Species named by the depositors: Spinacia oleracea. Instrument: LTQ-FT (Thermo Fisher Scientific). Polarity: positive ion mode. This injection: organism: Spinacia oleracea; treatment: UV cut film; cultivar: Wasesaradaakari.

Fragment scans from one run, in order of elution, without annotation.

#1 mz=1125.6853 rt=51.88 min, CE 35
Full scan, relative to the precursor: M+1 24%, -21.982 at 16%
865.5728 | 4
995.5731 | 7
996.5052 | 8
1038.7085 | 5
1039.6316 | 7
1065.9592 | 17
1066.7446 | 84
1067.5813 | 100
1068.5574 | 4
1097.5653 | 4
1106.5303 | 18
1107.5642 | 33

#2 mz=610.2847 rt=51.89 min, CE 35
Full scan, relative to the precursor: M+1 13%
195.1094 | 16
236.1511 | 8
365.2513 | 12
366.3574 | 5
368.1075 | 11
397.2205 | 96
398.2125 | 23
436.1222 | 13
448.2086 | 100
449.1985 | 20
549.3155 | 26
577.1777 | 23
578.2744 | 8

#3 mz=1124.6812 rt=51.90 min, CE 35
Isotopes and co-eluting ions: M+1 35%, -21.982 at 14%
863.3679 | 4
994.5566 | 7
995.5464 | 8
1037.7288 | 5
1038.5962 | 6
1065.5656 | 79
1066.5673 | 100
1067.5885 | 5
1105.6212 | 18
1106.6090 | 28

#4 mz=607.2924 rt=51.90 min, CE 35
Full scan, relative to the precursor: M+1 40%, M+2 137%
395.1747 | 4
547.2991 | 100
548.3027 | 17
575.2706 | 6

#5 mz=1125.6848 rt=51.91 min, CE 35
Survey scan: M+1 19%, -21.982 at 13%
996.5396 | 7
1039.6045 | 6
1066.5477 | 40
1067.5479 | 100
1068.5850 | 4
1106.5695 | 8
1107.6041 | 28

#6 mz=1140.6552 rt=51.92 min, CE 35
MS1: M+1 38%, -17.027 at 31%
1010.5068 | 5
1011.5402 | 5
1053.5640 | 5
1054.5029 | 4
1081.5417 | 95
1082.5056 | 100
1121.5524 | 33
1122.5364 | 41

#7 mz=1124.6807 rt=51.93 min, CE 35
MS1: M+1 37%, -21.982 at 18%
995.5854 | 8
1038.5593 | 6
1065.5850 | 38
1066.5535 | 100
1067.5552 | 7
1105.5737 | 9
1106.5796 | 28

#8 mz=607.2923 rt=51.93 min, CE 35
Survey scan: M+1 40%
395.2241 | 4
547.3328 | 100
548.2885 | 18
575.2379 | 6

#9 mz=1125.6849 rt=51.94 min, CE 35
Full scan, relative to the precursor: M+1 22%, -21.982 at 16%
864.4313 | 4
995.7070 | 8
996.5801 | 7
1038.5234 | 5
1039.5824 | 6
1065.6689 | 7
1066.6216 | 76
1067.5616 | 100
1068.5131 | 4
1106.6348 | 18
1107.5756 | 26

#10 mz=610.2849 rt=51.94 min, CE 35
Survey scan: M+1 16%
195.0756 | 17
236.1920 | 9
365.2304 | 12
366.3147 | 6
368.2003 | 11
397.2291 | 90
398.2274 | 25
436.1087 | 13
448.2034 | 100
449.1976 | 27
548.5107 | 5
549.2907 | 21
577.2282 | 23
578.3597 | 8

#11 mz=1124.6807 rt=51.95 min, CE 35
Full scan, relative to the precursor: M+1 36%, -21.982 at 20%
995.5906 | 8
1038.5698 | 7
1065.7712 | 44
1066.6031 | 100
1067.6702 | 7
1105.7372 | 11
1106.6455 | 24

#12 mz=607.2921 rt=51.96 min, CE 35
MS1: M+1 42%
395.1591 | 6
547.2567 | 100
548.2740 | 16
575.2148 | 6

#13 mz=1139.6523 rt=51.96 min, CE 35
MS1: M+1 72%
1010.5621 | 4
1053.5233 | 5
1081.4680 | 100
1082.5088 | 10
1121.4778 | 37
1122.5710 | 4

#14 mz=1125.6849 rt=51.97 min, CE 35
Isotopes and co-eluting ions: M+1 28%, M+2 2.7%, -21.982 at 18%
995.5505 | 7
996.5208 | 7
1038.6360 | 4
1039.6354 | 6
1066.4718 | 88
1067.5391 | 100
1068.5081 | 4
1097.5127 | 5
1106.5616 | 20
1107.5762 | 28

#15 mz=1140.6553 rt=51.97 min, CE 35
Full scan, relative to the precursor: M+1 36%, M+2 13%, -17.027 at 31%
1011.4462 | 5
1054.6367 | 4
1081.4800 | 46
1082.4766 | 100
1083.4929 | 5
1121.6448 | 18
1122.5636 | 37

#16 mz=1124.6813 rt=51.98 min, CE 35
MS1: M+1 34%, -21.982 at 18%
994.6212 | 8
995.5764 | 9
1038.6023 | 7
1065.6167 | 77
1066.5710 | 100
1105.6182 | 19
1106.6069 | 28

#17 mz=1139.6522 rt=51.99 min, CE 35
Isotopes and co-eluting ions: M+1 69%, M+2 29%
1010.4872 | 6
1081.5214 | 100
1082.5568 | 9
1121.5402 | 36

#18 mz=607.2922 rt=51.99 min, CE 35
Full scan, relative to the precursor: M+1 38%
395.2199 | 5
547.2750 | 100
548.2979 | 18
575.2438 | 6

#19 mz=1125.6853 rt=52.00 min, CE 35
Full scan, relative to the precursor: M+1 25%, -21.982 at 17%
995.5757 | 6
996.5261 | 9
1038.6101 | 4
1039.5848 | 7
1065.7454 | 6
1066.7209 | 77
1067.6035 | 100
1068.4739 | 6
1097.6035 | 5
1106.5986 | 14
1107.6033 | 28

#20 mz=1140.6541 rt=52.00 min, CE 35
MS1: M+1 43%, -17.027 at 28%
1010.4941 | 4
1011.5559 | 5
1054.5720 | 5
1081.5164 | 87
1082.4951 | 100
1083.5928 | 6
1121.5573 | 28
1122.5525 | 41

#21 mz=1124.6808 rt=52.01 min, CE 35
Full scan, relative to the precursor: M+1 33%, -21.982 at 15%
994.5306 | 8
995.5708 | 9
1037.5417 | 5
1038.5492 | 7
1065.5953 | 86
1066.5693 | 100
1067.5446 | 4
1105.5488 | 20
1106.5924 | 27

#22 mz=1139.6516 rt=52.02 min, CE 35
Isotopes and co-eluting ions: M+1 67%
1010.4315 | 5
1053.5813 | 5
1081.5334 | 100
1082.5131 | 9
1121.5527 | 40

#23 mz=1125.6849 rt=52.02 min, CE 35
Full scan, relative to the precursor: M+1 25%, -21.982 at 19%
995.4442 | 10
996.5123 | 6
1038.5723 | 5
1066.5295 | 100
1067.5652 | 64
1106.5845 | 23
1107.5807 | 19

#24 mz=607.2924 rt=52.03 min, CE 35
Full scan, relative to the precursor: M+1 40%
395.2515 | 6
547.2574 | 100
548.2805 | 16
575.1794 | 6

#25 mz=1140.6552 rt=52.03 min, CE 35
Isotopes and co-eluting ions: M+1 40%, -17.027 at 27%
1011.5093 | 4
1054.6752 | 4
1081.5354 | 48
1082.5453 | 100
1083.6439 | 6
1121.4928 | 16
1122.4939 | 38

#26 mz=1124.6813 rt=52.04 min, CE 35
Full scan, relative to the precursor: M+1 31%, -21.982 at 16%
994.4756 | 7
995.5544 | 8
1038.6504 | 5
1065.5389 | 67
1066.5579 | 100
1067.6064 | 6
1105.5568 | 15
1106.5488 | 29

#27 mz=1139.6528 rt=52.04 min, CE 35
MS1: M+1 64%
1010.3733 | 6
1053.6538 | 5
1081.5094 | 100
1082.5876 | 9
1121.5156 | 40
1122.6465 | 5

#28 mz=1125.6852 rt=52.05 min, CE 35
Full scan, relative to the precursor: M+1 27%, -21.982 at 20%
996.4797 | 10
1039.5918 | 7
1065.9652 | 6
1066.7520 | 30
1067.5627 | 100
1068.5322 | 6
1106.8071 | 5
1107.5723 | 27

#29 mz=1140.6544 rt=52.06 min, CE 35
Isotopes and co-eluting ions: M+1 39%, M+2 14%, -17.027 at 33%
1054.5542 | 4
1081.4871 | 55
1082.4939 | 100
1083.4976 | 4
1121.5293 | 18
1122.5320 | 39

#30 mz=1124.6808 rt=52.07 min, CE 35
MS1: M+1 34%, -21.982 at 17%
863.3331 | 4
994.5085 | 9
995.5750 | 7
1037.5248 | 6
1038.5652 | 6
1065.5900 | 100
1066.5417 | 94
1067.4545 | 5
1105.6169 | 25
1106.5781 | 25

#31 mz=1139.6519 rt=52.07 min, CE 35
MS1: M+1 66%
1010.4630 | 5
1053.5154 | 6
1081.4785 | 100
1082.4923 | 8
1121.5442 | 37

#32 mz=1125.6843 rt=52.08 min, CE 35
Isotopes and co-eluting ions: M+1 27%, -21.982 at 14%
995.5278 | 9
996.5162 | 8
1038.5327 | 7
1039.6539 | 6
1065.9791 | 19
1066.6185 | 88
1067.5692 | 100
1106.5311 | 24
1107.5712 | 31

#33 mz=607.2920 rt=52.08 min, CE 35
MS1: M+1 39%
395.2058 | 10
547.2625 | 100
548.2332 | 17
575.2220 | 6

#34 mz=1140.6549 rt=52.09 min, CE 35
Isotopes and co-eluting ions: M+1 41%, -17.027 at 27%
1010.5299 | 4
1011.4923 | 5
1054.6284 | 6
1081.5660 | 86
1082.4779 | 100
1083.5839 | 4
1121.5439 | 32
1122.5297 | 40

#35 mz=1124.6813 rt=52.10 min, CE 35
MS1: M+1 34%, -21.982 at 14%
994.4971 | 6
995.5305 | 8
1038.5664 | 6
1065.5239 | 60
1066.5365 | 100
1067.5938 | 5
1105.5538 | 13
1106.5842 | 26

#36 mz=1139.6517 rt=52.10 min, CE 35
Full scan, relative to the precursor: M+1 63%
1010.5250 | 5
1053.5588 | 5
1081.5416 | 100
1082.4979 | 10
1121.5508 | 39
1122.5686 | 5

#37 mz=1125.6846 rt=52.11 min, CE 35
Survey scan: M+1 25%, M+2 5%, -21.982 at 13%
996.5347 | 7
1039.5251 | 6
1066.5164 | 28
1067.5852 | 100
1068.6265 | 4
1106.8350 | 8
1107.6235 | 23

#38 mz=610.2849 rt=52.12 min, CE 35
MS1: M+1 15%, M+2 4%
195.1190 | 17
236.1581 | 9
365.2236 | 13
366.2527 | 5
368.0875 | 12
397.1530 | 99
398.1799 | 22
436.1352 | 14
448.1716 | 100
449.1540 | 24
549.2928 | 12
577.2072 | 19
578.3301 | 10

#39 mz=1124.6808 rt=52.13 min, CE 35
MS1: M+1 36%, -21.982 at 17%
994.5303 | 4
995.5505 | 9
1038.5947 | 6
1065.5793 | 44
1066.5571 | 100
1067.5955 | 5
1096.5348 | 4
1105.5441 | 10
1106.5762 | 25

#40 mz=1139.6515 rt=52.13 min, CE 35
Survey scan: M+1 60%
1010.4968 | 5
1053.4896 | 4
1081.5227 | 100
1082.5765 | 8
1121.5425 | 39

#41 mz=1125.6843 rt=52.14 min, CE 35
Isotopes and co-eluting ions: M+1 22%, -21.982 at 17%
995.5956 | 5
996.5707 | 8
1038.5828 | 5
1039.6089 | 8
1066.5320 | 78
1067.5535 | 100
1068.6537 | 5
1106.5481 | 16
1107.5750 | 31

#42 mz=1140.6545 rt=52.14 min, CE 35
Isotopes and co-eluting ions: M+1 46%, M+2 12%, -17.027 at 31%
1010.5319 | 4
1011.5364 | 4
1053.5764 | 4
1054.5952 | 4
1081.5311 | 87
1082.4977 | 100
1121.5374 | 29
1122.5110 | 41

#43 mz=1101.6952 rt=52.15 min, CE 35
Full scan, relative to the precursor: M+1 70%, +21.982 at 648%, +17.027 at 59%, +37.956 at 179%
339.2413 | 8
485.3275 | 19
486.2444 | 11
504.1959 | 6
607.2556 | 6
632.3154 | 5
647.2283 | 33
665.1772 | 100
891.3507 | 4
970.4115 | 8
988.3014 | 5
1043.4746 | 8
1083.5127 | 25

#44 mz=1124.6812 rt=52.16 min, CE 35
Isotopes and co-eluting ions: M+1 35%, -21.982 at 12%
864.4883 | 4
994.5858 | 6
995.5713 | 8
1038.5396 | 6
1065.7297 | 55
1066.6095 | 100
1067.6021 | 8
1105.7509 | 11
1106.6450 | 28

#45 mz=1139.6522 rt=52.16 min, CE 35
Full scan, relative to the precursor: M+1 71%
1010.4717 | 5
1053.5372 | 5
1081.4827 | 100
1082.4899 | 7
1121.5110 | 39

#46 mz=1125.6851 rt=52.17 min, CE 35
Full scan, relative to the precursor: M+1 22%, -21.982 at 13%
996.5316 | 7
1039.5920 | 6
1065.6155 | 4
1066.7018 | 38
1067.5631 | 100
1068.6272 | 4
1106.5962 | 5
1107.5653 | 29

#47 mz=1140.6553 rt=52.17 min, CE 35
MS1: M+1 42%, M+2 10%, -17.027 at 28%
1054.5573 | 4
1081.5822 | 72
1082.4995 | 100
1083.5793 | 4
1121.7045 | 29
1122.5822 | 36

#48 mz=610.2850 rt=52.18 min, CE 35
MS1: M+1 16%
195.1251 | 15
236.1600 | 9
365.2003 | 14
366.2936 | 5
368.1940 | 10
397.2098 | 92
398.1910 | 23
436.0794 | 12
448.1424 | 100
449.1545 | 24
548.8343 | 5
549.4625 | 6
577.2121 | 24
578.2693 | 9

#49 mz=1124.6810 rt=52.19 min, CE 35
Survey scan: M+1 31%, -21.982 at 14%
995.5488 | 10
1038.5808 | 7
1065.6799 | 31
1066.5764 | 100
1067.5371 | 7
1105.7219 | 5
1106.6143 | 28

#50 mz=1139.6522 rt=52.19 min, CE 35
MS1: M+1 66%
1010.5095 | 6
1053.5339 | 5
1081.4884 | 100
1082.5563 | 10
1121.4849 | 40

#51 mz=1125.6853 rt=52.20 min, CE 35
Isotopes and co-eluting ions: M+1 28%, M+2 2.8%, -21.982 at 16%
864.5336 | 4
995.5698 | 8
996.5435 | 9
1038.6249 | 5
1039.6311 | 7
1066.0615 | 19
1066.8086 | 97
1067.6392 | 100
1097.6074 | 4
1106.5361 | 19
1107.5798 | 34

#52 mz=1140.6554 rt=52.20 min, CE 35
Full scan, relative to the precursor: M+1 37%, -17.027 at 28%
1011.5309 | 5
1054.5924 | 5
1081.5466 | 67
1082.5146 | 100
1121.5474 | 23
1122.5480 | 41

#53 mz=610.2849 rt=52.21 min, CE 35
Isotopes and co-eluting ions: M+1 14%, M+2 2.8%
195.1659 | 16
236.2053 | 8
365.2286 | 13
366.3089 | 5
368.2062 | 10
397.2205 | 90
398.2254 | 24
436.0452 | 11
448.2141 | 100
449.2709 | 23
549.3539 | 9
577.1475 | 22
578.2631 | 9

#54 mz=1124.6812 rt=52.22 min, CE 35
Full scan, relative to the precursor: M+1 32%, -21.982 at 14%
995.5332 | 8
1038.4922 | 7
1065.4937 | 26
1066.5504 | 100
1067.5066 | 6
1105.6777 | 8
1106.5817 | 25

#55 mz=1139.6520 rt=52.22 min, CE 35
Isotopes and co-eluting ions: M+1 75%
1010.4504 | 5
1053.5216 | 5
1081.5162 | 100
1082.4648 | 8
1121.5164 | 39

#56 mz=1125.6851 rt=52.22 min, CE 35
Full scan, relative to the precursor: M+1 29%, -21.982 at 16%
995.5798 | 6
996.5251 | 9
1038.5056 | 5
1039.5605 | 6
1066.5613 | 83
1067.5653 | 100
1068.5450 | 4
1106.6012 | 18
1107.5894 | 30

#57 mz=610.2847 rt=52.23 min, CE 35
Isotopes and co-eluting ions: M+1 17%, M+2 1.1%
195.1308 | 18
236.2370 | 8
365.1376 | 14
366.2021 | 6
368.2268 | 11
397.2002 | 91
398.2574 | 20
436.1267 | 15
448.1840 | 100
449.1797 | 19
549.2543 | 8
577.2562 | 24
578.2347 | 8

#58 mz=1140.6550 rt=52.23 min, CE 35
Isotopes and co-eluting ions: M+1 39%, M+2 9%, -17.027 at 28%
1011.5063 | 6
1054.5730 | 5
1081.6902 | 52
1082.5402 | 100
1083.5138 | 5
1121.5231 | 14
1122.5642 | 49

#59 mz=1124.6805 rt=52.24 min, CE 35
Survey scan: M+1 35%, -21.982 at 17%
994.5409 | 5
995.5493 | 8
1038.6223 | 7
1065.5618 | 46
1066.5454 | 100
1067.5172 | 5
1105.6584 | 12
1106.5687 | 25

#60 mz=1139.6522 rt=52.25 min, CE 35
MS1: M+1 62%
1010.5640 | 6
1053.4718 | 5
1081.5103 | 100
1082.4884 | 9
1121.5092 | 36
1122.6445 | 5
